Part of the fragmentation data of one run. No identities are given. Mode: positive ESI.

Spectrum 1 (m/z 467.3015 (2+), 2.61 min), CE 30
peak_mz|Abundance
89.0605|999
133.0862|799
177.1126|272
102.0680|123
91.5933|121
87.0449|115
73.0292|112
80.0552|90
124.0809|87
199.1258|54
221.1388|51
73.0655|45
155.0993|42
146.0942|42
149.1176|42
107.0709|34
134.0887|33
224.1658|32
90.0634|31
178.1156|31
115.0759|27
272.8244|25

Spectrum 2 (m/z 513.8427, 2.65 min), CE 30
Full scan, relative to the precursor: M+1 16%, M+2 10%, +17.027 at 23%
peak_mz|Abundance
318.7871|999
336.8021|909
370.0705|699
128.1573|549

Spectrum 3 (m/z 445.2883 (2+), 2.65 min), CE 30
peak_mz|Abundance
89.0605|999
133.0862|807
177.1121|235
80.0552|120
87.0447|114
124.0807|93
73.0291|84
155.0989|83
359.0314|77
149.1177|76
102.0680|71
91.5950|63
90.0635|56
134.0891|55
107.0708|50
221.1392|49
283.1765|46
645.7958|40
91.0580|39
87.0814|39
91.5896|37
73.0655|35

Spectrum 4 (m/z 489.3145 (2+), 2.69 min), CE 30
peak_mz|Abundance
89.0605|999
133.0862|918
177.1126|264
91.5940|150
73.0290|141
80.0553|135
87.0445|116
102.0682|115
124.0812|102
155.0997|75
149.1175|71
131.0706|51
134.0897|49
199.1248|48
283.1747|47
73.0654|45
370.8567|39
246.0364|38
327.2041|35
175.0972|35
90.0639|35
208.3348|34

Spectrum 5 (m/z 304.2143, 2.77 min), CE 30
peak_mz|Abundance
111.1173|999
69.0706|290
112.1206|75
199.1695|70
71.0499|20

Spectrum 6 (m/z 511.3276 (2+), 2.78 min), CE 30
peak_mz|Abundance
133.0862|999
89.0605|923
177.1124|380
87.0449|182
91.5904|178
73.0290|136
221.1394|126
651.5601|114
155.0997|109
587.3726|98
713.4080|94
612.7817|90
711.9395|87
80.0551|84
172.8028|82
76.2346|71
142.5937|71
117.9472|60

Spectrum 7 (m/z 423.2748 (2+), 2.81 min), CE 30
peak_mz|Abundance
89.0606|999
133.0865|865
177.1130|334
91.5948|260
102.0679|239
729.6010|143
567.0684|142
193.7789|140
149.0233|139
91.5899|136
404.1179|134
792.5590|133
201.5400|121
167.4365|113
90.9776|110
89.7703|95
63.8273|93
66.5352|84
67.2814|81

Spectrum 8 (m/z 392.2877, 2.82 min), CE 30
peak_mz|Abundance
376.2594|999
149.0236|103
150.0269|22

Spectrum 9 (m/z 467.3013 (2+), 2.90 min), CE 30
peak_mz|Abundance
89.0605|999
133.0861|779
177.1125|290
87.0449|148
80.0550|142
102.0680|119
73.0290|102
124.0812|85
221.1388|70
91.5905|64
149.1175|59
199.1262|56
107.0708|54
164.1043|52
134.0892|50
90.0639|41
91.5963|40
131.0702|38
155.0990|38
146.0938|38
283.1757|34
117.0910|31

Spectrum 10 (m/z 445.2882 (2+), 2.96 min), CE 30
peak_mz|Abundance
89.0605|999
133.0862|804
177.1125|319
80.0552|165
102.0683|161
73.0290|148
87.0446|139
124.0810|78
91.5913|71
221.1369|66
149.1181|66
90.0638|61
381.8013|60
146.0938|55
73.0654|50
178.1153|46
134.0899|46
336.8023|46
419.7195|42
107.0705|41
367.7189|41
640.3258|41

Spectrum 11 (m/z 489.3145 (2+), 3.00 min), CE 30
peak_mz|Abundance
89.0605|999
133.0862|785
177.1124|257
102.0680|115
87.0447|106
91.5912|99
80.0553|95
221.1386|94
73.0290|92
149.1175|62
91.5968|52
124.0811|52
168.1082|46
131.0700|45
107.0713|43
73.0656|40
146.0930|38
90.0636|37
415.2558|36
134.0899|34
278.4195|32
199.0419|31

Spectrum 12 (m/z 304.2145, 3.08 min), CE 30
peak_mz|Abundance
111.1174|999
69.0707|285
112.1206|77
199.1695|74
71.0499|22

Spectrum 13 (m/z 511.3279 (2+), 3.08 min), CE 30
peak_mz|Abundance
89.0605|999
133.0861|692
177.1131|232
102.0681|204
221.1390|137
87.0448|135
80.0553|131
91.5947|127
73.0291|116
652.9639|94
849.2367|84
90.0637|79
689.7916|79
91.5898|76
124.0806|76
129.5432|74
652.8447|72
160.6049|72
218.0121|68
159.7080|67
215.4317|67
146.0935|66

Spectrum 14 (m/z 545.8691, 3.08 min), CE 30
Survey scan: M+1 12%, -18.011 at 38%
peak_mz|Abundance
90.9776|999
137.0286|714
251.2858|709
539.0258|678
370.1670|645
165.1926|607
59.0784|528
63.0662|448

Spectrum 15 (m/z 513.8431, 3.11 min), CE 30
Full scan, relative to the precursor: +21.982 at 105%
peak_mz|Abundance
91.5938|999
134.9081|263
174.6755|251
403.5425|250
302.6265|224
104.6534|218
105.9619|199
93.5729|199
100.2189|198
122.9644|195
135.1962|181
56.7232|159

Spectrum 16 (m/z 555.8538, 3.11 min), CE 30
peak_mz|Abundance
89.0604|999
422.8055|731
208.1433|465
361.0902|459
393.6744|454
409.4799|409
61.9597|364
72.9627|339
58.9761|311

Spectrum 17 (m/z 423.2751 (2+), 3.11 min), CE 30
peak_mz|Abundance
133.0863|999
89.0607|954
91.5906|286
177.1118|247
90.9775|212
368.8917|184
73.0291|155
95.6407|135
305.2074|134
103.9993|128
676.2842|118
408.9276|115
71.1994|111
545.6622|111
367.0197|108
149.0236|108
80.0550|107
144.4991|102
119.9675|96
67.5628|93

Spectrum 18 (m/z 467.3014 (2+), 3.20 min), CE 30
peak_mz|Abundance
89.0605|999
133.0863|841
177.1124|280
87.0450|110
91.5926|98
80.0553|98
102.0682|97
73.0290|91
124.0811|86
155.0994|71
149.1175|65
221.1389|57
107.0708|55
90.0638|49
283.1747|44
134.0891|43
131.0712|41
199.1252|38
865.2184|34
73.0654|34
327.2014|31
80.3136|24

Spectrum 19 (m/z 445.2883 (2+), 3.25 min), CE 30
peak_mz|Abundance
89.0605|999
133.0862|786
177.1124|313
102.0681|201
87.0446|147
155.0992|92
149.1176|89
91.5930|80
80.0552|78
73.0291|73
359.0302|70
146.0945|65
131.0706|56
124.0810|55
90.0635|55
199.1252|55
336.8011|53
164.1054|49
69.0704|48
221.1389|48
105.0345|47
324.8909|44

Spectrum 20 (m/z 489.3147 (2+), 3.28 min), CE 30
peak_mz|Abundance
89.0605|999
133.0862|725
177.1124|238
87.0447|136
73.0291|96
80.0553|77
102.0682|73
124.0812|67
221.1381|58
149.1178|55
91.5910|48
117.0913|46
90.0637|45
134.0897|43
131.0704|39
146.0942|39
283.1745|38
155.0993|37
107.0708|35
175.0973|33
164.1045|31
252.6464|30

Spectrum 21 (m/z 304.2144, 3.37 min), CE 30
peak_mz|Abundance
111.1173|999
69.0706|293
112.1206|75
199.1694|69
71.0499|21

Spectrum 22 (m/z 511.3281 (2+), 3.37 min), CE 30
peak_mz|Abundance
89.0604|999
133.0861|790
177.1120|353
91.5919|199
80.0552|177
102.0679|167
87.0449|150
199.1251|110
221.1384|95
124.0810|94
155.0989|87
184.0737|87
149.1179|84
626.2776|79
509.0911|75
953.1486|71
97.6933|70
214.0015|67
174.7225|65
99.4665|63
146.0947|61
125.7402|57

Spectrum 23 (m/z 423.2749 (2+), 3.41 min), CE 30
peak_mz|Abundance
89.0605|999
133.0864|717
177.1124|319
91.5950|265
90.9773|179
463.6631|112
155.0995|108
748.1767|107
80.0553|106
678.1896|104
353.2484|100
469.8216|100
102.0682|99
87.0448|99
431.1654|93
207.8729|91
273.6998|89
250.7437|89
125.0211|88
132.1958|86
75.3730|82
75.9094|76

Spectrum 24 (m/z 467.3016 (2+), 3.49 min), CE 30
peak_mz|Abundance
89.0605|999
133.0863|688
177.1127|237
87.0448|135
102.0680|113
124.0808|108
80.0552|93
73.0291|92
221.1387|79
91.5925|69
107.0707|67
155.0990|65
149.1171|59
134.0894|50
131.0704|49
73.0657|48
283.1752|46
199.1255|42
90.0635|32
164.1041|32
549.9271|26
124.5834|26

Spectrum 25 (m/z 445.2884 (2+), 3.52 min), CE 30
peak_mz|Abundance
89.0605|999
133.0863|796
177.1128|220
124.0810|124
102.0681|123
87.0446|110
91.5946|99
73.0291|92
80.0555|89
149.1173|74
359.0296|46
155.1000|44
336.8040|41
278.1699|39
652.2610|38
109.4336|36
131.0692|36
372.1353|34
521.9595|32
524.6597|32
225.3343|31
177.6138|31

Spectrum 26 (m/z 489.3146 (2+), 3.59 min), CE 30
peak_mz|Abundance
89.0605|999
133.0863|921
177.1123|340
87.0446|183
102.0680|172
73.0292|126
124.0812|105
149.1177|91
131.0706|83
134.0897|76
80.0550|73
91.5923|68
155.0997|60
221.1397|58
73.0657|52
771.8644|43
107.0708|42
175.0978|40
90.0637|40
111.0735|35
207.5352|35
165.2497|34

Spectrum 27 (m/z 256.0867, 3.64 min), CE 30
peak_mz|Abundance
128.9505|999
174.0215|680
131.9741|559
146.9615|487
163.9766|453
145.9667|347
239.1474|340
163.0753|265
148.9884|258
186.9932|254
254.0048|251
216.8930|245
189.0072|228
216.0684|223
204.7180|203
165.9909|201
130.9789|200
142.7350|177
128.9585|172
131.8031|163

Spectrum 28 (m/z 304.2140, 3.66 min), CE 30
peak_mz|Abundance
111.1174|999
69.0707|282
112.1207|73
199.1695|68
71.0499|24

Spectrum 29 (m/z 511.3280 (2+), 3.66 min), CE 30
peak_mz|Abundance
89.0606|999
133.0863|962
177.1122|273
87.0450|170
80.0553|133
149.1174|121
91.5951|116
124.0810|114
221.1386|100
91.5903|83
102.0680|78
73.0292|76
287.0412|75
184.0743|72
285.2201|71
371.4663|70
73.0656|66
97.8770|65
113.9892|62

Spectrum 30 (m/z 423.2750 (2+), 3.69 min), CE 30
peak_mz|Abundance
89.0605|999
133.0863|821
91.5946|244
90.9771|215
177.1127|173
102.0684|164
155.1003|122
777.2369|117
692.8391|117
414.4529|106
538.2661|103
572.1898|100
128.7853|99
303.1261|93
91.5897|92
169.4637|91
61.0741|86
296.0565|84
94.8214|83
80.6759|77
73.4849|73
64.8491|68

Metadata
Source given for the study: Reticulitermes speratus
Mass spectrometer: Q Exactive
This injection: tissue: Primary king midgut content; sex: male; organism: Reticulitermes speratus; isolate: PKMC_MT548
Repository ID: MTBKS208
